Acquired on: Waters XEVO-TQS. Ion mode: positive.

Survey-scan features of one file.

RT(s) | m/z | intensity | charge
240 | 335.135 | 3.8e7 | 2
240 | 334.945 | 3.8e7 | -
242 | 331.543 | 9.4e7 | -
242 | 91.238 | 9.2e7 | -
242 | 91.301 | 8.0e7 | -
242 | 240.671 | 6.3e7 | -
242 | 91.364 | 5.3e7 | -
242 | 240.734 | 5.1e7 | -
242 | 241.238 | 4.7e7 | -
242 | 241.490 | 3.9e7 | -
242 | 240.860 | 3.8e7 | -
242 | 335.513 | 3.6e7 | -
242 | 241.553 | 2.9e7 | -
244 | 459.268 | 1.3e8 | -
244 | 331.606 | 1.3e8 | -
244 | 212.248 | 5.6e7 | -
244 | 212.185 | 5.5e7 | -
244 | 212.122 | 5.1e7 | -
244 | 212.311 | 5.0e7 | -
244 | 211.996 | 4.9e7 | -
244 | 212.059 | 4.8e7 | -
244 | 212.438 | 4.7e7 | -
244 | 241.364 | 4.7e7 | -
244 | 211.933 | 4.6e7 | -
244 | 211.870 | 4.3e7 | -
244 | 211.807 | 4.0e7 | -
244 | 212.501 | 3.5e7 | -
244 | 211.744 | 3.4e7 | -
246 | 305.643 | 1.3e8 | 2
246 | 305.706 | 1.1e8 | 2
246 | 305.769 | 8.2e7 | -
246 | 305.832 | 6.6e7 | -
246 | 306.273 | 6.2e7 | -
246 | 303.564 | 6.1e7 | -
246 | 306.336 | 5.9e7 | -
246 | 306.462 | 5.9e7 | -
246 | 306.084 | 5.7e7 | 2
246 | 306.021 | 5.7e7 | -
246 | 305.958 | 5.5e7 | -
246 | 212.375 | 5.1e7 | -
246 | 306.525 | 5.1e7 | -
246 | 335.008 | 3.6e7 | -
248 | 306.399 | 5.9e7 | -
248 | 305.895 | 5.5e7 | -
248 | 374.266 | 3.3e7 | -
248 | 374.329 | 3.2e7 | -
248 | 374.140 | 3.2e7 | 2
248 | 374.203 | 3.1e7 | -
248 | 374.455 | 3.1e7 | -
250 | 458.827 | 1.3e8 | -
250 | 458.890 | 1.3e8 | -
250 | 459.394 | 1.3e8 | -
250 | 458.953 | 1.3e8 | -
250 | 459.520 | 1.3e8 | -
250 | 346.225 | 7.5e7 | 2
250 | 346.162 | 7.5e7 | 2
250 | 346.351 | 7.5e7 | 2
250 | 346.288 | 7.4e7 | 2
250 | 346.036 | 7.4e7 | -
250 | 346.099 | 7.1e7 | 2
250 | 346.414 | 7.0e7 | 2
250 | 346.477 | 6.9e7 | 2
250 | 345.973 | 6.6e7 | -
250 | 345.910 | 6.3e7 | -
250 | 345.847 | 6.2e7 | -
250 | 346.540 | 5.7e7 | 2
250 | 345.784 | 5.6e7 | -
250 | 345.721 | 4.9e7 | -
250 | 345.658 | 3.7e7 | -
250 | 374.392 | 3.2e7 | -
250 | 374.077 | 3.0e7 | -
250 | 374.518 | 2.9e7 | -
252 | 303.627 | 1.3e8 | -
254 | 459.331 | 1.3e8 | -
254 | 459.079 | 1.3e8 | -
254 | 459.205 | 1.3e8 | -
254 | 459.268 | 1.3e8 | -
254 | 459.457 | 1.3e8 | -
254 | 318.183 | 3.1e7 | -
254 | 318.309 | 3.1e7 | -
254 | 318.057 | 3.0e7 | -
254 | 318.246 | 3.0e7 | -
254 | 317.931 | 2.9e7 | -
256 | 348.431 | 5.7e7 | -
256 | 347.927 | 5.1e7 | -
256 | 347.674 | 3.7e7 | -
256 | 358.387 | 3.3e7 | -
256 | 358.198 | 3.1e7 | -
256 | 358.261 | 3.1e7 | -
256 | 358.450 | 3.1e7 | -
256 | 358.072 | 3.0e7 | -
256 | 358.135 | 3.0e7 | 2
258 | 348.368 | 5.8e7 | -
258 | 348.116 | 5.8e7 | 2
258 | 348.305 | 5.7e7 | -
258 | 347.864 | 4.9e7 | -
258 | 347.737 | 4.1e7 | -
258 | 358.324 | 3.2e7 | -
260 | 348.179 | 5.8e7 | 2
260 | 348.242 | 5.6e7 | -
260 | 348.053 | 5.5e7 | 2
260 | 347.989 | 5.3e7 | -
260 | 348.494 | 5.2e7 | -
260 | 347.800 | 4.4e7 | -
262 | 362.483 | 1.3e8 | -
262 | 362.042 | 1.3e8 | -
262 | 485.795 | 1.3e8 | -
262 | 260.837 | 5.0e7 | -
262 | 261.152 | 5.0e7 | -
262 | 260.900 | 4.8e7 | -
262 | 261.215 | 4.8e7 | -
262 | 261.026 | 4.7e7 | -
262 | 260.963 | 4.6e7 | -
262 | 261.089 | 4.6e7 | -
262 | 260.774 | 4.5e7 | -
262 | 260.711 | 4.3e7 | -
262 | 261.279 | 4.0e7 | -
262 | 260.648 | 3.9e7 | -
262 | 261.342 | 3.8e7 | -
262 | 260.585 | 3.5e7 | -
264 | 430.221 | 2.9e7 | -
264 | 430.347 | 2.9e7 | -
268 | 362.231 | 1.3e8 | -
268 | 331.606 | 1.3e8 | -
270 | 362.357 | 1.3e8 | -
272 | 458.827 | 1.3e8 | -
272 | 458.890 | 1.3e8 | -
272 | 459.016 | 1.3e8 | -
272 | 459.205 | 1.3e8 | -
272 | 459.394 | 1.3e8 | -
274 | 124.896 | 3.4e7 | -
274 | 125.085 | 3.2e7 | -
274 | 124.833 | 3.2e7 | -
276 | 125.274 | 3.7e7 | -
276 | 125.022 | 3.5e7 | -
276 | 125.211 | 3.4e7 | -
276 | 125.148 | 3.3e7 | -
276 | 124.959 | 3.1e7 | -
276 | 125.337 | 2.9e7 | -
276 | 124.770 | 2.9e7 | -
276 | 124.707 | 2.9e7 | -
280 | 458.827 | 1.3e8 | -
280 | 113.803 | 1.3e8 | -
280 | 113.740 | 1.3e8 | -
280 | 113.677 | 1.3e8 | -
280 | 113.613 | 1.3e8 | -
280 | 113.550 | 1.3e8 | -
280 | 114.181 | 1.3e8 | -
280 | 114.118 | 1.3e8 | -
280 | 114.055 | 1.3e8 | -
280 | 113.992 | 1.3e8 | -
280 | 113.929 | 1.3e8 | -
280 | 113.866 | 1.3e8 | -
280 | 114.307 | 1.3e8 | -
280 | 114.370 | 1.3e8 | -
280 | 114.244 | 1.3e8 | -
280 | 114.433 | 1.2e8 | -
290 | 97.037 | 6.6e7 | -
290 | 97.100 | 6.5e7 | -
290 | 97.163 | 6.5e7 | -
290 | 97.226 | 6.4e7 | -
290 | 96.974 | 6.0e7 | -
290 | 97.289 | 6.0e7 | -
290 | 96.911 | 6.0e7 | -
290 | 96.848 | 5.4e7 | -
290 | 96.785 | 5.3e7 | -
290 | 96.722 | 4.7e7 | -
290 | 97.352 | 4.5e7 | -
290 | 96.658 | 4.3e7 | -
290 | 96.595 | 3.2e7 | -
292 | 485.858 | 1.3e8 | -
292 | 486.677 | 1.3e8 | -
296 | 457.756 | 1.3e8 | -
302 | 124.076 | 5.5e7 | -
302 | 124.139 | 5.4e7 | -
302 | 124.013 | 5.3e7 | -
302 | 123.761 | 5.3e7 | -
302 | 123.887 | 5.3e7 | -
302 | 124.202 | 5.2e7 | -
302 | 123.950 | 5.2e7 | -
302 | 124.265 | 4.8e7 | -
302 | 123.824 | 4.8e7 | -
302 | 123.698 | 4.6e7 | -
302 | 123.635 | 4.2e7 | -
302 | 124.328 | 4.1e7 | -
304 | 83.233 | 6.9e7 | -
304 | 82.981 | 6.6e7 | -
304 | 83.044 | 6.6e7 | -
304 | 83.170 | 6.6e7 | -
304 | 83.107 | 6.5e7 | -
304 | 82.855 | 6.1e7 | -
304 | 82.918 | 6.0e7 | -
304 | 82.792 | 5.6e7 | -
304 | 83.296 | 5.5e7 | -
304 | 82.729 | 5.4e7 | -
304 | 82.666 | 4.7e7 | -
304 | 83.359 | 4.1e7 | -
304 | 82.603 | 3.8e7 | -
316 | 334.315 | 1.3e8 | -
316 | 334.252 | 1.3e8 | -
322 | 486.110 | 1.3e8 | -
322 | 486.236 | 1.3e8 | -
324 | 304.698 | 1.3e8 | -
338 | 124.770 | 9.5e7 | -
338 | 125.022 | 9.4e7 | -
338 | 125.148 | 9.3e7 | -
338 | 125.211 | 9.3e7 | -
338 | 124.833 | 9.3e7 | -
338 | 124.896 | 9.3e7 | -
338 | 124.707 | 9.2e7 | -
338 | 125.085 | 9.1e7 | -
338 | 124.959 | 8.9e7 | -
338 | 125.274 | 8.7e7 | -
338 | 124.644 | 7.9e7 | -
338 | 124.580 | 6.6e7 | -
350 | 304.635 | 1.3e8 | -
354 | 458.575 | 1.3e8 | -
354 | 458.008 | 1.3e8 | -
354 | 457.945 | 1.3e8 | -
354 | 333.748 | 1.3e8 | -
364 | 458.134 | 1.3e8 | -
364 | 458.008 | 1.3e8 | -
366 | 458.575 | 1.3e8 | -
368 | 143.048 | 7.4e7 | -
368 | 143.111 | 7.2e7 | -
368 | 142.985 | 7.0e7 | -
368 | 142.922 | 6.8e7 | -
368 | 143.174 | 6.7e7 | -
368 | 143.300 | 6.5e7 | -
368 | 142.858 | 6.4e7 | -
368 | 142.795 | 6.1e7 | -
376 | 131.955 | 1.3e8 | -
376 | 131.892 | 1.3e8 | -
376 | 131.829 | 1.3e8 | -
376 | 132.018 | 1.3e8 | -
376 | 132.207 | 1.3e8 | -
376 | 132.144 | 1.3e8 | -
376 | 132.081 | 1.3e8 | -
376 | 451.581 | 1.3e8 | -
376 | 451.644 | 1.3e8 | -
376 | 451.707 | 1.3e8 | -
376 | 451.770 | 1.3e8 | -
376 | 451.833 | 1.3e8 | 2
376 | 451.896 | 1.3e8 | 2
376 | 451.959 | 1.3e8 | 2
376 | 452.022 | 1.3e8 | -
376 | 452.085 | 1.3e8 | -
376 | 452.148 | 1.3e8 | -
376 | 452.211 | 1.3e8 | -
376 | 452.274 | 1.3e8 | -
376 | 131.766 | 1.3e8 | -
376 | 132.270 | 1.3e8 | -
376 | 131.703 | 1.3e8 | -
376 | 451.518 | 1.3e8 | -
376 | 131.640 | 1.3e8 | -
376 | 451.455 | 1.3e8 | -
376 | 132.333 | 1.2e8 | -
376 | 131.577 | 1.1e8 | -
376 | 451.392 | 1.1e8 | -
376 | 132.396 | 7.2e7 | -
376 | 131.514 | 6.7e7 | -
376 | 414.090 | 6.3e7 | -
376 | 414.216 | 6.3e7 | -
376 | 413.901 | 6.2e7 | -
376 | 413.838 | 6.1e7 | 2
376 | 413.964 | 6.1e7 | -
376 | 414.027 | 6.1e7 | -
376 | 414.153 | 6.0e7 | -
376 | 413.775 | 5.9e7 | 2
376 | 413.712 | 5.3e7 | -
376 | 413.649 | 5.2e7 | -
376 | 413.586 | 5.0e7 | -
376 | 413.523 | 4.4e7 | -
376 | 113.992 | 4.2e7 | -
376 | 114.181 | 4.1e7 | -
376 | 319.759 | 4.1e7 | -
376 | 320.011 | 4.1e7 | -
376 | 114.055 | 4.1e7 | -
376 | 114.118 | 4.0e7 | -
376 | 319.948 | 3.9e7 | 2
376 | 413.460 | 3.8e7 | -
376 | 282.264 | 3.8e7 | -
376 | 319.885 | 3.8e7 | 2
376 | 320.137 | 3.8e7 | -
376 | 282.201 | 3.7e7 | -
376 | 114.244 | 3.7e7 | -
376 | 113.803 | 3.7e7 | -
376 | 113.929 | 3.7e7 | -
376 | 113.866 | 3.7e7 | -
376 | 319.696 | 3.7e7 | -
376 | 320.074 | 3.7e7 | -
376 | 281.949 | 3.6e7 | -
376 | 319.822 | 3.6e7 | -
376 | 319.633 | 3.5e7 | -
376 | 282.012 | 3.4e7 | -
376 | 281.823 | 3.4e7 | -
376 | 281.886 | 3.4e7 | -
376 | 320.263 | 3.4e7 | -
376 | 282.138 | 3.4e7 | -
376 | 113.677 | 3.4e7 | -
376 | 281.760 | 3.3e7 | -
376 | 113.740 | 3.3e7 | -
376 | 281.697 | 3.3e7 | -
376 | 282.075 | 3.2e7 | -
376 | 320.200 | 3.2e7 | -
376 | 282.327 | 3.2e7 | -
376 | 281.634 | 3.0e7 | -
376 | 113.613 | 2.9e7 | -
380 | 304.572 | 1.3e8 | -
380 | 361.664 | 1.3e8 | -
380 | 303.690 | 1.3e8 | -
380 | 333.685 | 1.3e8 | -
382 | 458.575 | 1.3e8 | -
382 | 458.197 | 1.3e8 | -
382 | 458.260 | 1.3e8 | -
382 | 458.323 | 1.3e8 | -
382 | 458.386 | 1.3e8 | -
382 | 458.449 | 1.3e8 | -
382 | 458.008 | 1.3e8 | -
382 | 458.071 | 1.3e8 | -
382 | 458.134 | 1.3e8 | -
382 | 457.945 | 1.3e8 | -
384 | 457.882 | 1.3e8 | -
386 | 458.512 | 1.3e8 | -
386 | 304.635 | 1.3e8 | -
394 | 457.945 | 1.3e8 | -
396 | 333.748 | 1.3e8 | -
404 | 333.748 | 1.3e8 | -
410 | 304.635 | 1.3e8 | -
410 | 319.192 | 1.3e8 | 2
410 | 319.255 | 1.3e8 | 2
410 | 319.318 | 1.3e8 | 2
410 | 318.624 | 1.3e8 | -
410 | 318.688 | 1.3e8 | -
410 | 318.751 | 1.3e8 | -
410 | 318.814 | 1.3e8 | -
410 | 318.877 | 1.3e8 | -
410 | 318.940 | 1.3e8 | -
410 | 319.003 | 1.3e8 | 2
410 | 319.066 | 1.3e8 | 2
410 | 319.129 | 1.3e8 | 2
410 | 318.561 | 1.3e8 | -
410 | 318.498 | 1.3e8 | -
410 | 264.051 | 1.3e8 | -
410 | 263.862 | 1.3e8 | -
410 | 264.114 | 1.3e8 | -
410 | 264.177 | 1.3e8 | -
410 | 280.814 | 1.3e8 | -
410 | 263.988 | 1.3e8 | -
410 | 263.799 | 1.3e8 | -
410 | 319.381 | 1.3e8 | 2
410 | 263.925 | 1.3e8 | 2
410 | 264.240 | 1.3e8 | -
410 | 263.736 | 1.3e8 | -
410 | 318.435 | 1.3e8 | -
410 | 264.303 | 1.3e8 | -
410 | 263.673 | 1.2e8 | -
410 | 280.625 | 1.2e8 | -
410 | 263.610 | 1.1e8 | -
410 | 319.444 | 1.1e8 | 2
410 | 263.547 | 9.9e7 | -
410 | 280.562 | 9.8e7 | -
410 | 264.366 | 9.2e7 | -
410 | 246.154 | 8.0e7 | -
410 | 246.217 | 8.0e7 | -
410 | 246.028 | 7.9e7 | -
410 | 245.839 | 7.6e7 | -
410 | 245.965 | 7.5e7 | -
410 | 246.091 | 7.5e7 | -
410 | 246.280 | 7.5e7 | -
410 | 245.902 | 7.4e7 | -
410 | 245.776 | 7.2e7 | -
410 | 280.499 | 7.1e7 | -
410 | 245.713 | 7.0e7 | -
410 | 246.343 | 6.7e7 | -
410 | 245.650 | 6.3e7 | -
410 | 263.484 | 5.9e7 | -
410 | 245.587 | 5.7e7 | -
410 | 132.081 | 5.7e7 | -
410 | 132.144 | 5.4e7 | -
410 | 132.207 | 5.4e7 | -
410 | 131.955 | 5.3e7 | -
410 | 132.018 | 5.0e7 | -
410 | 320.137 | 5.0e7 | 2
410 | 131.766 | 4.9e7 | -
410 | 281.507 | 4.8e7 | 2
410 | 320.074 | 4.8e7 | 2
410 | 320.011 | 4.7e7 | -
410 | 320.200 | 4.7e7 | -
410 | 245.524 | 4.6e7 | -
410 | 131.703 | 4.5e7 | -
410 | 318.372 | 4.5e7 | -
410 | 132.333 | 4.2e7 | -
410 | 246.406 | 4.1e7 | -
410 | 320.263 | 4.0e7 | -
410 | 281.570 | 3.7e7 | -
410 | 320.956 | 3.6e7 | -
410 | 321.145 | 3.5e7 | -
410 | 302.933 | 3.5e7 | -
410 | 303.122 | 3.5e7 | -
